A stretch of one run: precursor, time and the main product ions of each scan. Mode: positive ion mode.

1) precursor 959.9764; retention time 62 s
269.2477=0.05
621.7530=0.04
741.6291=0.04
807.5198=0.04
876.6304=0.05
957.9749=0.05
959.9703=1.00

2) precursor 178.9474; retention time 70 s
97.9905=0.05
98.9899=0.06
99.9905=0.06
100.0765=0.05
101.0034=1.00
102.9993=0.14
107.9970=0.05
109.0012=0.05
110.0095=0.05
116.0036=0.11
117.0012=0.10
122.9530=0.07
137.0041=0.07
138.0007=0.10
140.0078=0.05
140.9546=0.04
141.0105=0.04
142.0357=0.05
146.0092=0.11
147.0029=0.08
148.0019=0.06
157.0081=0.05
158.9584=0.09
160.0453=0.05
161.1096=0.06
162.9715=0.10
163.1115=0.05
176.9738=0.05

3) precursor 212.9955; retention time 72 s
95.0865=0.07
97.0117=0.09
97.9953=0.19
101.0051=0.09
106.9971=0.11
107.0836=0.07
116.0023=0.21
120.0025=0.07
124.9739=0.10
125.9726=0.08
134.9463=0.09
134.9757=0.14
135.0529=0.31
136.9998=0.38
137.0491=0.07
137.0966=0.08
137.9991=0.11
139.1072=0.08
141.0536=0.07
146.0072=1.00
147.0020=0.14
152.9939=0.07
167.0211=0.07
176.0086=0.30
180.9185=0.08
193.0829=0.07
194.9486=0.14
198.0146=0.08

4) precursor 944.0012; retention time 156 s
223.0856=0.07
281.1363=0.08
293.1489=0.07
301.2358=0.07
311.0419=0.08
375.1476=0.07
425.0786=0.07
461.9261=0.07
474.8308=0.06
519.2134=0.06
538.0247=0.07
554.8101=0.09
571.0161=0.07
578.0287=0.06
612.0048=0.07
612.9258=0.06
654.8826=0.09
679.8803=0.07
706.4567=0.08
727.3942=0.09
729.9622=0.08
737.3315=0.09
754.4702=0.07
755.9086=0.08
759.1187=0.07
839.4392=0.12
872.0774=0.07
943.9883=1.00

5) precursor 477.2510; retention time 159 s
132.1014=0.09
137.0981=0.07
165.0592=0.08
195.0375=0.08
205.0155=0.10
210.1137=0.07
211.9062=0.08
219.0964=0.07
223.0916=0.09
237.1044=0.08
253.1071=0.11
263.1249=0.10
276.1363=0.08
277.1194=0.09
278.2105=0.07
281.1362=1.00
282.1376=0.33
284.1452=0.08
293.0295=0.09
301.1356=0.09
319.0680=0.08
344.0552=0.07
349.1650=0.11
365.0395=0.07
390.8319=0.07
398.1252=0.07
401.1172=0.08
427.2068=0.07

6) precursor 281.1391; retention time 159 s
104.0571=0.67
108.0558=0.70
120.0941=0.71
123.0787=0.85
131.0877=0.85
147.1208=0.85
149.0585=0.71
163.1164=0.71
173.0340=0.79
177.0893=0.67
189.1263=0.67
191.1985=0.62
210.0675=0.76
211.9612=0.85
213.0753=0.67
226.9518=0.71
227.0837=0.73
228.1016=0.91
229.0826=0.65
232.0776=0.67
233.0882=0.86
247.1332=0.77
249.0722=0.67
252.0146=0.65
254.0027=0.64
279.0258=0.67
279.1184=1.00
279.1928=0.97

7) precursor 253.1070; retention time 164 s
93.0701=0.14
105.0931=0.10
139.0743=0.10
139.1212=0.12
149.0636=0.11
166.9979=0.10
167.1125=0.13
170.0545=0.10
171.0994=0.10
174.0776=0.13
179.1034=0.14
181.0309=0.10
191.1105=0.13
193.0842=0.25
196.9601=0.11
204.9984=0.10
210.2031=0.11
211.0928=0.10
215.0701=0.10
218.8636=0.10
219.1365=0.17
223.0663=0.10
233.0534=0.12
237.1489=0.10
238.0738=0.11
251.0919=0.23
251.1239=0.25
253.1037=1.00

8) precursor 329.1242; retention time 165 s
111.0871=0.04
123.0809=0.04
133.0994=0.06
147.1232=0.05
151.0773=0.04
161.1044=0.04
173.1361=0.04
191.0840=0.04
192.0692=0.07
195.0736=0.05
209.0821=0.04
222.0967=0.04
236.0972=0.04
253.1028=0.12
255.1487=0.05
263.0976=0.04
265.1019=0.05
267.1181=0.11
283.1127=0.10
285.1238=0.04
292.1001=0.04
293.0963=0.14
294.0999=0.05
295.1695=0.04
308.0862=0.04
311.1095=0.10
327.1328=0.05
329.1197=1.00

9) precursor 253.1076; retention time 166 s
106.0768=0.22
111.0808=0.21
121.0646=0.23
123.0765=0.21
137.0963=0.21
149.0584=0.23
151.0772=0.42
158.0571=0.22
170.0623=0.21
178.0594=0.23
179.0289=0.23
191.0472=0.22
191.1033=0.36
193.0832=1.00
197.1153=0.27
200.0502=0.25
204.0363=0.23
206.0741=0.23
213.1102=0.25
217.1221=0.22
219.1346=0.31
221.0778=0.24
233.0853=0.36
234.0983=0.24
235.1326=0.43
237.1626=0.22
251.0897=0.56
251.1259=0.40

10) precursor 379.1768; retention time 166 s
109.0992=0.16
141.0009=0.14
143.0907=0.11
147.0881=0.13
163.0713=0.25
163.1131=0.22
167.0730=0.11
167.1061=0.13
181.0898=0.18
185.1118=0.13
187.1207=0.12
193.0966=0.11
197.1052=0.21
209.1133=0.64
220.1109=0.13
223.0924=0.15
257.1164=0.11
259.1308=0.16
273.1061=0.11
291.1586=0.15
295.0840=0.11
303.1958=0.12
317.1439=0.12
361.1628=0.15
362.2031=0.11
377.1645=0.32
377.1916=0.76
379.1739=1.00

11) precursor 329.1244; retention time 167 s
151.0550=0.07
163.1088=0.10
169.1281=0.07
179.1018=0.09
194.0963=0.07
195.1053=0.10
197.0383=0.07
222.0493=0.07
223.0944=0.10
227.0657=0.08
231.0539=0.07
232.1002=0.07
233.1123=0.07
252.0399=0.06
253.1053=0.12
261.0548=0.07
263.1299=0.08
267.1213=0.28
271.1693=0.09
283.1122=0.14
290.1089=0.07
293.0992=0.25
301.1182=0.07
311.1102=0.11
318.1477=0.08
327.0746=0.07
327.1407=0.15
329.1201=1.00

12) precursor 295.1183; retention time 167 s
98.9769=0.10
101.0037=0.06
105.0706=0.08
109.1000=0.10
143.0859=0.07
146.0665=0.07
151.0736=0.10
155.1035=0.10
160.0536=0.07
169.1292=0.07
170.1090=0.11
179.1080=0.08
180.1082=0.10
181.1300=0.08
190.1350=0.08
197.1168=0.09
198.0846=0.07
217.1269=0.08
219.0993=1.00
220.1033=0.10
233.1188=0.08
237.1114=0.14
245.1115=0.07
279.1262=0.07
281.1361=0.08
293.0997=0.10
293.1355=0.22
295.1143=0.36

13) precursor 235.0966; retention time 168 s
101.0560=0.05
103.0566=0.06
105.0675=0.05
130.0166=0.05
133.0982=0.05
135.0781=0.07
139.1119=0.05
144.0423=0.07
144.0804=0.05
149.0342=0.06
150.9109=0.05
151.1164=0.05
152.9890=0.06
161.0993=0.06
162.0911=0.06
163.1470=0.06
165.0234=0.05
171.1134=0.05
179.0745=0.07
193.0331=0.05
198.0818=0.06
203.0794=0.06
216.0608=0.06
219.1001=0.12
220.0991=0.05
224.1034=0.05
233.1137=0.17
235.0939=1.00

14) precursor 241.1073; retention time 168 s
72.9644=0.07
97.0267=0.07
97.0673=0.09
105.0706=0.09
107.0424=0.07
121.1033=0.07
123.1163=0.07
137.0961=0.08
138.8186=0.08
139.0063=0.07
147.0774=0.11
151.1108=0.10
155.0242=0.07
163.1115=0.15
165.0858=0.12
167.0707=0.11
180.1270=0.07
183.0665=0.12
190.0719=0.07
195.1070=0.08
199.0762=0.07
199.1280=0.07
202.1445=0.07
203.0837=0.13
205.1219=0.10
212.0714=0.08
239.0887=0.10
241.1041=1.00

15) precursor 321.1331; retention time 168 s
109.1005=0.23
135.0064=0.13
141.0506=0.12
149.0949=0.15
152.0377=0.11
162.9724=0.12
170.1090=0.17
173.1283=0.12
179.1044=0.15
202.1355=0.14
203.0766=0.12
207.1351=0.22
209.0850=0.11
229.1489=0.12
230.1352=0.12
241.1053=0.40
243.1337=0.11
261.1455=0.16
301.1463=0.12
302.1068=0.15
303.1170=0.17
305.0996=0.12
305.1688=0.31
306.1783=0.21
312.1344=0.12
319.1210=0.23
319.1523=0.63
321.1293=1.00

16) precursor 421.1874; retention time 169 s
123.0778=0.19
149.0196=0.26
163.1102=0.25
165.0526=0.13
189.1237=0.14
197.1161=0.36
198.1154=0.19
207.0925=0.13
211.0986=0.13
219.1002=0.24
223.0938=0.19
223.1361=0.24
225.1096=0.13
227.0871=0.71
235.0916=0.31
253.1030=0.57
263.1299=0.18
273.0986=0.15
279.1608=0.16
294.1344=0.17
320.1282=0.14
325.1394=0.15
384.6671=0.13
387.1773=0.18
405.1900=0.23
419.1696=0.30
419.2008=0.38
421.1842=1.00

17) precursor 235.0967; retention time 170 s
98.9760=0.03
107.9028=0.03
129.0052=0.04
131.0717=0.04
133.1029=0.05
147.0846=0.03
150.0538=0.04
157.1027=0.04
158.9642=0.03
159.1171=0.04
161.0412=0.04
161.0943=0.05
164.0430=0.04
175.0531=0.05
176.0552=0.04
182.0580=0.04
183.0638=0.04
185.0402=0.03
199.1139=0.03
203.9965=0.03
205.1152=0.04
216.0953=0.03
219.0698=0.04
219.1014=0.11
225.0996=0.04
229.0374=0.04
233.0732=0.04
235.0937=1.00

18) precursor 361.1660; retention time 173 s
109.0977=0.17
135.0771=0.20
165.0901=0.15
167.1048=0.19
173.0942=0.20
187.1091=0.17
193.0930=0.16
197.0973=0.30
197.1169=0.40
217.0272=0.13
219.0986=0.16
223.1271=0.15
230.0928=0.26
233.0762=0.16
249.1224=0.13
264.1283=0.14
271.0860=0.16
297.1698=0.17
303.1575=0.17
325.1741=0.13
330.1814=0.14
341.1726=0.18
343.1950=0.20
345.1624=0.17
348.6555=0.12
359.1446=0.19
359.1857=0.54
361.1610=1.00

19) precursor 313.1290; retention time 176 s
113.0588=0.11
123.1229=0.12
147.0798=0.15
151.0797=0.12
156.0443=0.11
165.0914=0.11
169.0671=0.11
173.0965=0.12
177.0549=0.10
177.0909=0.12
178.0554=0.20
183.1042=0.16
191.0711=0.15
195.0625=0.17
209.0782=0.23
213.0713=0.25
219.0993=0.19
233.1583=0.19
235.1041=0.11
237.1076=0.27
237.1535=0.11
242.1014=0.11
264.1188=0.11
273.0756=0.12
293.0992=0.13
303.1178=0.18
311.1070=0.19
313.1245=1.00

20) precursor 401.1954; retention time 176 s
99.0413=0.25
108.0559=0.16
149.0959=0.21
163.1063=0.16
175.0743=0.20
179.1067=0.18
193.0429=0.43
194.0539=0.20
205.0807=0.29
205.1203=0.33
209.1173=0.17
223.1139=0.15
223.1341=0.16
231.1347=0.19
247.1161=0.16
259.1273=0.21
261.1447=0.18
267.1322=0.15
285.1433=0.18
301.0975=0.15
305.1050=0.17
324.1685=0.15
359.1088=0.15
367.1443=0.23
383.1444=0.15
385.1624=0.25
399.1745=0.61
401.1922=1.00

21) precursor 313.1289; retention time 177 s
109.0699=0.06
109.1005=0.11
113.0614=0.05
125.0962=0.09
147.0798=0.14
150.0613=0.06
161.0160=0.07
168.0516=0.06
178.0468=0.06
184.0507=0.07
209.0793=0.09
220.1094=0.08
225.1250=0.06
233.1237=0.06
235.1287=0.05
237.1084=0.24
238.1072=0.10
239.1239=0.07
251.1311=0.05
265.1055=0.11
266.1085=0.08
271.1385=0.06
285.1012=0.05
293.0932=0.08
311.1128=0.11
311.1434=0.06
311.1892=0.06
313.1261=1.00

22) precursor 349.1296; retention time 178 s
107.0464=0.08
109.1003=0.12
133.1006=0.05
137.0580=0.09
149.0968=0.15
156.0951=0.05
165.0550=0.06
166.0581=0.06
167.0673=0.05
171.1168=0.05
175.0777=0.05
189.0887=0.06
189.1258=0.05
209.1300=0.05
249.1092=0.09
267.1601=0.06
269.1539=0.11
287.1646=0.10
288.1688=0.08
289.1018=0.13
289.1718=0.05
290.0993=0.05
307.1549=0.06
321.1295=0.16
331.1760=0.05
333.1689=0.08
347.1807=0.14
349.1260=1.00

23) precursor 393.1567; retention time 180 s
109.1007=0.91
123.0808=0.75
149.0950=0.65
151.0729=0.58
157.0602=0.57
163.0758=0.50
167.0682=0.60
171.1083=0.61
177.0521=0.57
177.0892=0.50
179.0279=0.48
179.1041=0.66
195.0976=0.47
197.1136=0.55
204.1129=0.52
223.1298=0.48
231.1008=0.53
246.1187=0.47
307.1573=0.48
315.1526=0.69
316.2258=0.58
333.1273=0.49
333.1692=0.85
347.1052=0.49
347.1880=0.59
391.1360=1.00
391.1737=0.84
391.2075=0.72

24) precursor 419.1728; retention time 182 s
109.1031=0.19
123.0771=0.14
129.0619=0.12
146.0676=0.11
151.0819=0.15
159.1147=0.14
161.0990=0.16
163.1116=0.14
179.1039=0.14
181.1239=0.14
207.1352=0.15
209.1575=0.13
223.1297=0.13
224.1371=0.15
231.1051=0.16
253.1460=0.24
305.1418=0.11
319.1487=0.12
320.1991=0.11
342.1844=0.11
357.1644=0.15
357.2039=0.12
375.1535=0.13
381.1602=0.11
403.1746=0.11
417.1849=0.45
417.2540=0.13
419.1671=1.00

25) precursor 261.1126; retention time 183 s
107.0876=0.08
121.0359=0.07
137.0269=0.09
147.0772=0.08
149.0996=0.07
155.0848=0.07
158.9766=0.08
161.0963=0.09
169.0100=0.07
174.0993=0.11
179.1051=0.38
180.1054=0.14
183.1371=0.11
187.0708=0.10
201.0870=0.29
201.1325=0.07
203.0648=0.10
203.1008=0.08
203.1417=0.10
213.0461=0.08
216.1161=0.07
219.0962=0.09
221.1109=0.10
233.1086=0.18
245.1492=0.07
259.0892=0.09
259.1303=0.43
261.1094=1.00

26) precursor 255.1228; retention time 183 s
56.9505=0.05
97.0488=0.05
98.9771=0.06
109.0995=0.14
119.0884=0.06
127.1098=0.10
134.9461=0.05
137.0932=0.08
141.0528=0.05
145.0976=0.05
149.1336=0.06
153.0873=0.08
161.0905=0.06
161.9972=0.05
168.1365=0.05
170.1162=0.09
171.1217=0.09
179.1087=0.06
184.0478=0.06
192.0855=0.06
193.0544=0.06
195.1401=0.05
196.9739=0.06
214.1019=0.05
216.9508=0.06
236.0878=0.06
253.1351=0.09
255.1190=1.00

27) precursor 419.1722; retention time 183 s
131.0898=0.08
139.1117=0.08
149.0944=0.15
167.0693=0.08
171.1157=0.09
179.1094=0.10
192.0910=0.08
193.0880=0.09
197.1163=0.09
201.0916=0.12
217.0833=0.10
224.1061=0.08
231.1397=0.09
245.1196=0.09
246.1247=0.08
249.1376=0.12
255.2188=0.08
274.0398=0.08
281.0909=0.10
287.1242=0.09
287.1580=0.08
303.1682=0.10
350.1508=0.08
359.1435=0.12
399.2135=0.09
417.1493=0.20
417.1859=0.19
419.1681=1.00

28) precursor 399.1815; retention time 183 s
109.0987=0.76
118.0395=0.60
119.0862=0.64
121.0994=0.61
131.0853=0.60
133.0982=0.80
143.0834=0.83
151.0733=0.87
179.1097=0.89
195.1111=0.80
209.0819=0.88
216.0956=0.54
234.1155=0.79
248.1399=0.60
260.0960=0.58
285.1425=0.71
319.1473=0.74
321.1374=0.64
323.1353=0.88
329.1738=0.79
339.1927=1.00
351.6719=0.63
355.1894=0.70
359.1574=0.61
381.1678=0.87
383.1868=0.59
397.1614=0.58
397.2274=0.62

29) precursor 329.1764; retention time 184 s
199.1482=0.02
213.0723=0.04
223.0940=0.08
269.1525=0.07
271.1693=0.03
327.1444=0.94
329.1732=1.00

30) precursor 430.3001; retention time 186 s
107.0856=0.46
109.1009=0.45
119.0841=0.47
135.0810=0.52
149.0932=0.70
151.0747=1.00
161.0993=0.43
163.0746=0.62
165.0566=0.47
179.0360=0.49
191.0676=0.50
197.1189=0.42
199.1091=0.43
223.1305=0.70
259.1062=0.51
261.1040=0.65
265.1264=0.52
281.0966=0.64
289.1461=0.53
291.1619=0.41
329.1731=0.64
332.2054=0.62
351.0914=0.87
353.1758=0.47
371.2218=0.44
411.2155=0.54
412.2805=0.59
413.2208=0.57

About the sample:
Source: Cyanobacteria
Acquired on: maXis
Preparation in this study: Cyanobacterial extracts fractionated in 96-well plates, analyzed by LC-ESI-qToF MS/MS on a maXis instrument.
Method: LC-ESI-qToF MS/MS, maXis
Data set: Cyanobacteria
